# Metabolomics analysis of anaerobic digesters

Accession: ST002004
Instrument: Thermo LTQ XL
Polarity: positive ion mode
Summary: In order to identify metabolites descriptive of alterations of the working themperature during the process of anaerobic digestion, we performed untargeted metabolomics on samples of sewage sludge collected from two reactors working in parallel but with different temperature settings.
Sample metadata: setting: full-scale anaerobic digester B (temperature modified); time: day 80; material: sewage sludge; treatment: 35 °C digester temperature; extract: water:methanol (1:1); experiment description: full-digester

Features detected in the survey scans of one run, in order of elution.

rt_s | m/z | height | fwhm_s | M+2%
711 | 78.955 | 1.7e4 | 32 | -
712 | 195.079 | 2.3e5 | 13 | -
712 | 321.047 | 1.2e4 | 9 | -
713 | 80.993 | 1.7e4 | 10 | -
714 | 88.075 | 7.3e4 | 21 | -
714 | 308.105 | 2.2e4 | 7 | -
715 | 233.035 | 3.8e4 | 11 | -
715 | 366.054 | 3.0e4 | 43 | -
715 | 331.080 | 3.0e4 | 11 | -
715 | 308.086 | 2.7e4 | 10 | -
715 | 187.000 | 2.3e4 | 19 | -
715 | 62.981 | 2.2e4 | 12 | -
715 | 121.974 | 1.2e4 | 7 | -
716 | 218.943 | 1.1e5 | 48 | -
716 | 180.978 | 8.6e4 | 73 | -
716 | 158.912 | 1.5e4 | 17 | -
716 | 368.051 | 1.3e4 | 29 | -
716 | 180.894 | 1.3e4 | 7 | -
716 | 302.944 | 9.6e3 | 4 | -
716 | 120.927 | 9.4e3 | 9 | -
717 | 186.991 | 2.8e4 | 8 | -
718 | 136.940 | 3.2e5 | 24 | -
718 | 464.306 | 1.0e4 | 10 | -
719 | 242.962 | 1.8e4 | 25 | -
719 | 325.072 | 6.9e4 | 7 | -
719 | 165.113 | 5.6e4 | 25 | -
719 | 121.969 | 2.0e4 | 13 | -
719 | 118.086 | 1.1e4 | 10 | -
719 | 414.077 | 1.1e4 | 10 | -
720 | 82.026 | 3.8e4 | 18 | -
720 | 452.635 | 2.1e4 | 18 | -
721 | 80.947 | 7.7e4 | 18 | -
721 | 81.987 | 6.6e4 | 66 | -
721 | 101.070 | 2.3e4 | 11 | -
722 | 286.106 | 3.7e4 | 9 | -
722 | 308.087 | 2.8e4 | 7 | -
722 | 269.100 | 1.3e4 | 11 | -
723 | 96.921 | 4.5e4 | 33 | -
723 | 59.061 | 1.4e4 | 7 | -
723 | 122.945 | 9.3e3 | 9 | -
723 | 207.159 | 8.8e3 | 8 | -
724 | 104.995 | 3.6e4 | 7 | -
724 | 268.102 | 2.5e4 | 27 | -
724 | 76.075 | 1.2e4 | 11 | -
725 | 325.072 | 7.3e4 | 4 | -
725 | 331.081 | 3.5e4 | 5 | -
725 | 146.093 | 1.2e4 | 8 | -
725 | 286.254 | 8.8e3 | 9 | -
726 | 260.044 | 1.3e4 | 9 | -
726 | 327.071 | 1.0e4 | 12 | -
726 | 308.101 | 3.6e4 | 24 | -
726 | 222.152 | 1.4e4 | 25 | -
726 | 567.327 | 1.0e4 | 6 | -
726 | 76.503 | 9.4e3 | 30 | -
726 | 459.633 | 9.2e3 | 5 | -
726 | 240.015 | 8.3e3 | 9 | -
727 | 128.953 | 1.4e4 | 5 | -
728 | 243.287 | 9.3e3 | 4 | -
728 | 442.960 | 8.8e3 | 11 | -
729 | 105.007 | 1.5e4 | 28 | -
730 | 104.990 | 6.4e4 | 4 | -
730 | 286.122 | 3.4e4 | 5 | -
730 | 382.949 | 2.1e4 | 11 | -
730 | 164.106 | 2.0e4 | 10 | -
731 | 144.927 | 1.1e4 | 6 | -
731 | 414.322 | 1.1e4 | 10 | -
732 | 471.353 | 1.6e4 | 5 | -
733 | 96.921 | 5.0e4 | 26 | -
733 | 286.107 | 4.0e4 | 12 | -
733 | 158.996 | 2.7e4 | 12 | -
733 | 265.111 | 1.3e4 | 5 | -
735 | 98.918 | 1.8e4 | 22 | -
735 | 122.945 | 1.1e4 | 7 | -
737 | 286.099 | 1.6e4 | 12 | -
738 | 420.279 | 1.3e4 | 27 | -
738 | 121.974 | 1.2e4 | 19 | -
738 | 508.331 | 8.2e3 | 4 | -
739 | 326.067 | 5.9e4 | 15 | -
739 | 80.947 | 5.0e4 | 17 | -
739 | 391.102 | 1.0e4 | 10 | -
739 | 151.096 | 9.0e3 | 8 | -
740 | 82.026 | 3.1e4 | 7 | -
740 | 198.185 | 2.3e4 | 12 | -
741 | 180.987 | 4.7e4 | 35 | -
741 | 204.141 | 3.4e4 | 11 | -
741 | 610.177 | 1.6e4 | 25 | -
741 | 260.044 | 9.5e3 | 10 | -
741 | 153.063 | 7.5e3 | 8 | -
742 | 697.522 | 1.7e4 | 10 | -
742 | 82.945 | 1.4e4 | 27 | -
742 | 106.045 | 1.0e4 | 6 | -
742 | 327.069 | 9.0e3 | 9 | -
743 | 96.921 | 5.5e4 | 41 | -
743 | 331.081 | 1.4e4 | 8 | -
743 | 567.329 | 9.5e3 | 10 | -
743 | 194.500 | 8.2e3 | 10 | -
744 | 459.136 | 1.8e4 | 23 | -
744 | 78.955 | 1.2e4 | 34 | -
745 | 366.054 | 2.9e4 | 48 | -
745 | 131.162 | 8.9e3 | 9 | -
